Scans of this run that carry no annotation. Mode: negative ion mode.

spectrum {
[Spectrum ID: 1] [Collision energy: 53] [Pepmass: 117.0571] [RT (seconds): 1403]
50.0362 <0.598> 67.0907 <0.583> 99.9272 <1.000>
}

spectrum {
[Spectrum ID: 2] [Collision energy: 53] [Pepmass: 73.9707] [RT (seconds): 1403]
57.3834 <0.814> 66.3413 <0.722> 73.9705 <1.000>
}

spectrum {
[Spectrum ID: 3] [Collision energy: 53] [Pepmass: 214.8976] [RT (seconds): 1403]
51.0345 <0.748> 54.2283 <0.819> 62.4932 <0.741>
65.7606 <0.767> 66.3856 <0.821> 100.6051 <0.762>
101.9400 <0.938> 137.2874 <0.891> 178.9221 <1.000>
183.7736 <0.973>
}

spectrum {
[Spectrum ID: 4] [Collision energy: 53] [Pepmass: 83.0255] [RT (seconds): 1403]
50.1475 <0.370> 59.9822 <0.395> 69.4922 <0.452>
70.6328 <0.448> 83.0257 <1.000>
}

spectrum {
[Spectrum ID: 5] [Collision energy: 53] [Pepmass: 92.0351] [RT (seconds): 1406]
58.7617 <0.048> 62.7294 <0.058> 74.0241 <0.059>
74.2290 <0.057> 90.1334 <0.055> 92.0352 <1.000>
}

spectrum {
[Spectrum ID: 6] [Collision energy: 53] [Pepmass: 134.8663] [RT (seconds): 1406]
64.9553 <0.098> 88.1044 <0.090> 124.9439 <0.091>
134.8666 <1.000>
}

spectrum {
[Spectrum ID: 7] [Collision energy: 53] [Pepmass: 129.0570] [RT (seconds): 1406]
50.3509 <0.295> 51.8161 <0.341> 66.2054 <0.366>
84.9439 <1.000> 122.3815 <0.400>
}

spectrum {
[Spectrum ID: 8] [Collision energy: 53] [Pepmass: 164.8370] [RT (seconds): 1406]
63.3320 <0.231> 72.4556 <0.251> 77.6307 <0.309>
99.8446 <0.270> 125.1693 <0.268> 127.1881 <0.268>
164.8373 <1.000>
}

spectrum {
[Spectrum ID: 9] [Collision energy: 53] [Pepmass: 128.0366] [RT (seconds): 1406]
71.0796 <1.000> 97.8641 <0.875> 128.0370 <0.950>
}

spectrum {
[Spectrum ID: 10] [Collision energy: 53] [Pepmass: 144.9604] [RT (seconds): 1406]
52.3047 <0.688> 57.0972 <0.650> 66.6014 <0.737>
95.6060 <0.877> 98.3356 <0.853> 104.8432 <0.974>
116.5152 <1.000>
}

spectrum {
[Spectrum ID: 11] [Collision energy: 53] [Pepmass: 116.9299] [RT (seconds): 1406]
66.8210 <0.359> 73.2000 <0.353> 78.9169 <0.354>
81.4521 <0.407> 95.4445 <0.395> 99.9271 <1.000>
105.2312 <0.356> 113.5913 <0.419>
}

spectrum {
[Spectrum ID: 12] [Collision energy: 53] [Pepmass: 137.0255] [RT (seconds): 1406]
68.0181 <0.212> 93.0355 <1.000> 119.9909 <0.276>
}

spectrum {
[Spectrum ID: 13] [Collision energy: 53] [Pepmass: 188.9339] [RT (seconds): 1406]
59.0137 <0.353> 100.0561 <0.340> 144.9605 <1.000>
156.8506 <0.357>
}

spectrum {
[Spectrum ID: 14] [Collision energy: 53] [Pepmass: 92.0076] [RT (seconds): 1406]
53.3106 <0.682> 64.0963 <0.826> 69.3562 <0.877>
75.3882 <0.913> 80.7348 <1.000> 85.3364 <0.927>
}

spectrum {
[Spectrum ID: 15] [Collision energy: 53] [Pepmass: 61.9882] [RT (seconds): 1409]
61.9884 <1.000>
}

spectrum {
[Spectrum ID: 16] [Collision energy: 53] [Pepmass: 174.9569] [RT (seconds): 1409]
58.9799 <0.203> 90.9722 <0.698> 118.9677 <1.000>
146.9624 <0.785> 157.8328 <0.248>
}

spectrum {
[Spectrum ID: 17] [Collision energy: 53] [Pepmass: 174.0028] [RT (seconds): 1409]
51.4756 <0.050> 61.9883 <1.000> 64.9946 <0.059>
81.7281 <0.065>
}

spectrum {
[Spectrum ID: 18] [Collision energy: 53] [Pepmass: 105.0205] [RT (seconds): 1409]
56.7186 <0.667> 63.6650 <0.844> 63.7542 <0.781>
73.5409 <0.750> 74.9616 <0.785> 78.1026 <1.000>
}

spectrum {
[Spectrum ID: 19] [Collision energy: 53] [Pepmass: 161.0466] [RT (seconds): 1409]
50.1455 <0.842> 64.3526 <0.823> 65.4162 <0.912>
65.8431 <0.919> 71.2607 <0.966> 77.0047 <1.000>
97.0971 <0.965> 136.8054 <0.937>
}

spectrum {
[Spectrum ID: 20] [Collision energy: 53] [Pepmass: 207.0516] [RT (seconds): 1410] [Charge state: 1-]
51.3711 <0.699> 64.8882 <0.740> 79.9685 <0.917>
95.9842 <0.818> 144.6328 <1.000> 158.4271 <0.972>
203.6483 <0.908>
}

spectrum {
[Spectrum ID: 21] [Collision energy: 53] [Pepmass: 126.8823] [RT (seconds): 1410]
52.1782 <0.297> 52.7909 <0.251> 57.9644 <0.314>
60.0712 <0.274> 82.9467 <1.000> 96.6129 <0.355>
}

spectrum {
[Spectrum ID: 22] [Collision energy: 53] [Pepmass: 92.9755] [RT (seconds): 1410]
65.0143 <1.000> 78.0112 <0.645>
}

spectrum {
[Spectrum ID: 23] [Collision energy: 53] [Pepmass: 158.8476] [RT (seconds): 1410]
83.9187 <1.000> 105.9227 <0.761> 114.8720 <0.786>
}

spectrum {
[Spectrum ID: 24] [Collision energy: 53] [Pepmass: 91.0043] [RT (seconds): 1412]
53.0776 <0.938> 81.9169 <1.000>
}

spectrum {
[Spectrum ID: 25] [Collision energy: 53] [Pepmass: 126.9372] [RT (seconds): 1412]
55.5888 <0.138> 82.9465 <1.000> 87.5103 <0.177>
89.6652 <0.159> 93.6421 <0.150>
}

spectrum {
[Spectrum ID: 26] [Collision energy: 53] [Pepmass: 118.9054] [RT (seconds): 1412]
55.0286 <0.886> 56.9037 <0.734> 72.9099 <0.967>
111.1243 <1.000>
}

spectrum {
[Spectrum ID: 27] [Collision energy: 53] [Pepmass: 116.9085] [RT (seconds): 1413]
50.4812 <0.329> 71.0504 <0.478> 85.8152 <0.461>
99.9267 <1.000>
}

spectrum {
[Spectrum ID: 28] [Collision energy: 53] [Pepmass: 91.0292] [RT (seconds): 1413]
53.4907 <0.269> 91.0297 <1.000>
}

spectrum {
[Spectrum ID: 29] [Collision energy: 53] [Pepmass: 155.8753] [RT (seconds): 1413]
56.8259 <0.106> 57.9755 <1.000> 62.3497 <0.085>
69.7163 <0.093> 89.7894 <0.094> 93.5767 <0.112>
155.8759 <0.187>
}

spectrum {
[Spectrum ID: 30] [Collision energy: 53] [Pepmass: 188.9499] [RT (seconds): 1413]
71.0923 <0.472> 84.7726 <0.382> 99.7519 <0.440>
144.9606 <1.000> 186.6396 <0.531>
}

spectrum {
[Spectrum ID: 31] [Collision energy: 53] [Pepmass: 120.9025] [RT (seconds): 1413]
59.4195 <0.722> 63.0644 <0.814> 63.3696 <0.838>
83.1329 <0.918> 93.5393 <1.000> 99.5307 <0.979>
103.3274 <0.855>
}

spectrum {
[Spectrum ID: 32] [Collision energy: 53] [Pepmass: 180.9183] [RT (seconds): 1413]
53.4789 <0.636> 67.8784 <0.760> 79.2987 <0.837>
89.1658 <0.948> 115.6898 <0.978> 134.0540 <1.000>
}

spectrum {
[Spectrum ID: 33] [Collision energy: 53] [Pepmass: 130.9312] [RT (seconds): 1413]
71.5371 <0.441> 82.4078 <0.416> 85.0664 <1.000>
}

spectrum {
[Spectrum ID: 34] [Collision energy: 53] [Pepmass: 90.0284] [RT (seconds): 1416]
60.4711 <0.050> 67.6151 <0.046> 70.7864 <0.051>
71.4587 <0.048> 79.7292 <0.056> 79.7823 <0.051>
83.3399 <0.061> 85.3219 <0.061> 90.0285 <1.000>
}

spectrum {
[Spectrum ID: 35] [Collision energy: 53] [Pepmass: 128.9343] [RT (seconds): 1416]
52.7375 <0.398> 65.1037 <0.397> 84.9434 <1.000>
86.7174 <0.530> 105.8876 <0.407>
}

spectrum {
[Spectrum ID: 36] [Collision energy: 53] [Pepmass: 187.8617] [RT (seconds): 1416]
61.9883 <0.753> 69.8782 <0.288> 72.9452 <0.287>
88.0377 <0.286> 132.8360 <0.304> 141.8694 <1.000>
159.8797 <0.663>
}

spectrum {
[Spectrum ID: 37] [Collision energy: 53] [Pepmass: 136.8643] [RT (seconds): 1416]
81.1187 <0.375> 92.6261 <0.327> 93.0353 <0.819>
115.7258 <0.378> 121.5233 <0.365> 136.8642 <1.000>
}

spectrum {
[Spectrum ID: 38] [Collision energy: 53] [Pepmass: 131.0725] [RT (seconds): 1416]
67.0729 <0.627> 85.0663 <0.873> 120.0836 <0.716>
131.0729 <1.000>
}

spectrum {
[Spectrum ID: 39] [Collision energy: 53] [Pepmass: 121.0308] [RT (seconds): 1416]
60.9947 <0.194> 92.0272 <0.267> 121.0310 <1.000>
}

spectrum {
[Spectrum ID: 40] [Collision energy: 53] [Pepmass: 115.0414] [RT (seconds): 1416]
52.2124 <0.823> 67.9925 <0.798> 70.2137 <0.772>
74.4131 <1.000> 79.4997 <0.937> 80.0348 <0.907>
112.8477 <0.931>
}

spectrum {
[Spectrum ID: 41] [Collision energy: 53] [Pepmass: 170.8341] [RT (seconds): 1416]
51.4329 <0.724> 56.4529 <0.589> 76.6199 <0.859>
79.6775 <0.776> 87.6218 <0.737> 91.2778 <0.689>
94.3299 <0.757> 100.7191 <0.699> 110.6635 <0.786>
117.7154 <0.792> 126.3937 <0.687> 130.5318 <0.746>
146.6121 <0.694> 170.8344 <1.000>
}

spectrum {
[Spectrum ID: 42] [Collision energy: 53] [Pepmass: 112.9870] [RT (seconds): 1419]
55.8769 <0.067> 59.6751 <0.073> 64.7141 <0.082>
68.9924 <0.143> 68.9957 <1.000> 74.6835 <0.076>
75.0482 <0.083> 75.6576 <0.080> 81.7911 <0.074>
90.2765 <0.091> 100.8055 <0.084> 109.8118 <0.087>
}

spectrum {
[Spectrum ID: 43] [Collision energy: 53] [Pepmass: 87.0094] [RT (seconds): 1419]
55.2243 <0.209> 60.6111 <0.199> 61.5274 <0.236>
63.7969 <0.230> 66.3064 <0.279> 70.3868 <0.231>
70.7439 <0.261> 73.9774 <0.243> 82.3552 <0.250>
87.0096 <1.000>
}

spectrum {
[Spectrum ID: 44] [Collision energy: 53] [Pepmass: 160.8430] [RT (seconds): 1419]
61.4651 <0.103> 63.6967 <0.094> 68.7373 <0.094>
72.6007 <0.099> 85.9198 <0.104> 93.4490 <0.109>
141.6677 <0.109> 149.5999 <0.111> 160.8433 <1.000>
}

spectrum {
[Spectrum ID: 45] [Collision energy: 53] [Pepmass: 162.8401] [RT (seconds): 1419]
112.8514 <0.140> 123.0597 <0.116> 123.8555 <0.105>
162.8401 <1.000>
}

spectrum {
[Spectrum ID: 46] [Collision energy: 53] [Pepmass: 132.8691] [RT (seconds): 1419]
54.4458 <0.076> 71.7535 <0.087> 90.2554 <0.097>
90.6673 <0.081> 106.6774 <0.084> 132.8694 <1.000>
}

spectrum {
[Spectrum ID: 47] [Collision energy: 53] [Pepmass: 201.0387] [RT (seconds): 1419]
55.9295 <0.195> 81.4833 <0.197> 89.0253 <1.000>
95.6959 <0.198> 122.2288 <0.203> 159.4095 <0.220>
160.9062 <0.238> 166.4654 <0.209>
}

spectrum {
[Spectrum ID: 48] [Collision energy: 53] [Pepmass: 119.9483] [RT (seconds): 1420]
57.4319 <0.186> 61.9883 <1.000> 66.5290 <0.195>
103.2466 <0.220>
}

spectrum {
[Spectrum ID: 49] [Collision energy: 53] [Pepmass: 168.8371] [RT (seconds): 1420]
52.1835 <1.000> 55.8701 <0.637> 91.9753 <0.887>
}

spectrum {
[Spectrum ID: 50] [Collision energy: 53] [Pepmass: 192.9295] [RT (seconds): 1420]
51.4611 <0.724> 57.4235 <0.797> 64.3843 <0.866>
77.2896 <0.854> 77.5739 <0.779> 91.9762 <0.980>
122.3041 <0.905> 170.8573 <1.000>
}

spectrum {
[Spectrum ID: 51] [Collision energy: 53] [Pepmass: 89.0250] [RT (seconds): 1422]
71.0139 <0.035> 87.0096 <0.020> 89.0251 <1.000>
}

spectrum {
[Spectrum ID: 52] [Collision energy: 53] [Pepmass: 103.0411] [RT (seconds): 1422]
57.0344 <0.911> 57.8973 <0.281> 59.0137 <1.000>
73.0296 <0.483> 103.0411 <0.944>
}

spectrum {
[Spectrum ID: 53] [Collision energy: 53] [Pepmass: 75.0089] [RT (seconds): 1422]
54.0746 <0.099> 57.5834 <0.097> 63.4070 <0.103>
68.0239 <0.114> 68.6587 <0.122> 75.0090 <1.000>
}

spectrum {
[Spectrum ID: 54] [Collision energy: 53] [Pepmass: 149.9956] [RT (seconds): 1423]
53.4044 <0.576> 60.0979 <0.614> 70.8584 <1.000>
85.5757 <0.673> 91.9339 <0.735> 94.4812 <0.759>
96.7289 <0.657> 112.4811 <0.775> 130.0647 <0.773>
}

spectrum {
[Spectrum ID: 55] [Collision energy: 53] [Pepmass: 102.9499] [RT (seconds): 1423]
57.0344 <0.836> 59.0136 <1.000> 67.8791 <0.424>
73.0296 <0.566> 87.0797 <0.366>
}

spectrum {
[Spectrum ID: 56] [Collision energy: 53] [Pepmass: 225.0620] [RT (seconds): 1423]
57.1856 <0.730> 67.9697 <0.828> 84.2838 <0.928>
103.0462 <0.794> 103.1614 <0.791> 140.4745 <0.848>
152.3147 <1.000> 161.8385 <0.844>
}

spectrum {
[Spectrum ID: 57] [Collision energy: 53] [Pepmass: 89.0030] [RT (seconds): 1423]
71.0139 <1.000> 87.0095 <0.788>
}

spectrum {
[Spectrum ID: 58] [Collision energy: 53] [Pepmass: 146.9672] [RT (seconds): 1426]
58.9589 <0.057> 61.9882 <1.000> 87.9257 <0.090>
119.8566 <0.049>
}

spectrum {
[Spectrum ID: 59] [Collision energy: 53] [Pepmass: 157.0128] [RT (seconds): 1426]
53.3251 <0.165> 60.6997 <0.141> 72.5397 <0.172>
81.6335 <0.155> 84.0172 <0.203> 89.0253 <1.000>
110.6483 <0.169> 146.0097 <0.163>
}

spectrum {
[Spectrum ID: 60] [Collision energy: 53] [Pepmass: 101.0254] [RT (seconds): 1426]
54.5069 <0.802> 54.9380 <0.788> 81.6873 <1.000>
86.3064 <0.924> 89.6136 <0.915> 97.5816 <0.869>
}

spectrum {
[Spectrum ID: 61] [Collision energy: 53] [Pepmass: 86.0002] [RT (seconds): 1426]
51.6932 <0.455> 52.1663 <0.627> 54.6362 <0.424>
57.6654 <0.493> 59.4404 <0.491> 79.9980 <0.631>
86.0001 <1.000>
}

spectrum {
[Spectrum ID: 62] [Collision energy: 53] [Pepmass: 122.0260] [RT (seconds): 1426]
61.9881 <0.599> 74.8947 <0.463> 91.9760 <0.514>
94.0308 <1.000> 122.0264 <0.657>
}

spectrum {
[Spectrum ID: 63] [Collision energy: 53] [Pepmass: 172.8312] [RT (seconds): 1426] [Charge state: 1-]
59.8934 <0.304> 61.0303 <0.287> 113.9529 <0.314>
172.8318 <1.000>
}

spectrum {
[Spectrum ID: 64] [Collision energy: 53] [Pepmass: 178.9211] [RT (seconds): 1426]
57.9756 <1.000> 71.8994 <0.394> 85.1075 <0.334>
112.0468 <0.354> 122.8958 <0.637> 152.0686 <0.409>
167.1472 <0.382> 178.9218 <0.466>
}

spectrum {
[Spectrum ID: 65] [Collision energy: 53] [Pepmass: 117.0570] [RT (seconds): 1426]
60.0557 <0.604> 72.9002 <0.556> 73.0296 <0.639>
80.9826 <0.531> 99.9268 <1.000>
}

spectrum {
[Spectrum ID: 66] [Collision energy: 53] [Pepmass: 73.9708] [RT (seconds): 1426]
57.8172 <0.899> 59.9879 <0.675> 62.0575 <0.759>
65.8813 <1.000>
}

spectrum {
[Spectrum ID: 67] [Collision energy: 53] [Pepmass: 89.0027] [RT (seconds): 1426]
71.0139 <1.000> 72.9933 <0.216> 87.0094 <0.866>
}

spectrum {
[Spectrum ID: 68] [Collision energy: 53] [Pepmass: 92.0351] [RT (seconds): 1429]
58.9316 <0.056> 61.3992 <0.050> 85.4256 <0.058>
92.0351 <1.000>
}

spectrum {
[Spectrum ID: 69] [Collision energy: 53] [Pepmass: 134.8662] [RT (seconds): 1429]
52.9352 <0.059> 70.5293 <0.063> 100.2487 <0.095>
108.6641 <0.071> 134.8668 <1.000>
}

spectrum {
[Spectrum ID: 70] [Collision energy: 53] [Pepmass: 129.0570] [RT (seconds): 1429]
71.3835 <0.458> 73.3625 <0.461> 84.9436 <1.000>
91.9746 <0.743> 101.5585 <0.502> 116.5824 <0.467>
}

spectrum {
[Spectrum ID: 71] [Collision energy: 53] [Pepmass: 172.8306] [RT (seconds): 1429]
55.9599 <0.307> 73.9965 <0.220> 85.0041 <0.260>
154.9486 <0.336> 172.8319 <1.000>
}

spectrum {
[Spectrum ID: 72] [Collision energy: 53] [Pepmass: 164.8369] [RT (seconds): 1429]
52.7336 <0.427> 55.8145 <0.485> 70.8176 <0.559>
78.2787 <0.443> 79.3904 <0.445> 79.8320 <0.437>
87.8266 <0.425> 93.6590 <0.506> 138.5290 <0.529>
139.1695 <0.492> 155.8437 <0.467> 164.8371 <1.000>
}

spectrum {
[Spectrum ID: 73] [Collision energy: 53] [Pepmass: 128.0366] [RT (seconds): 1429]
58.1307 <0.558> 58.8420 <0.712> 72.1410 <0.682>
78.5075 <0.669> 99.0477 <1.000> 105.9453 <0.734>
126.4905 <0.663>
}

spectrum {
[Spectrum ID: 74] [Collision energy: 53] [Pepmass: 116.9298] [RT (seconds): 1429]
73.0297 <0.868> 91.9732 <0.496> 99.9270 <1.000>
116.9298 <0.790>
}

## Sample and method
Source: Rattus norvegicus
Instrument: Thermo Q Exactive Orbitrap
Treatment: fluoxetine
Material: serum
Time: 3 weeks treatment
Health: control (group housed)
Dose: 15 mg/kg/day
Sample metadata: group: Control
Title: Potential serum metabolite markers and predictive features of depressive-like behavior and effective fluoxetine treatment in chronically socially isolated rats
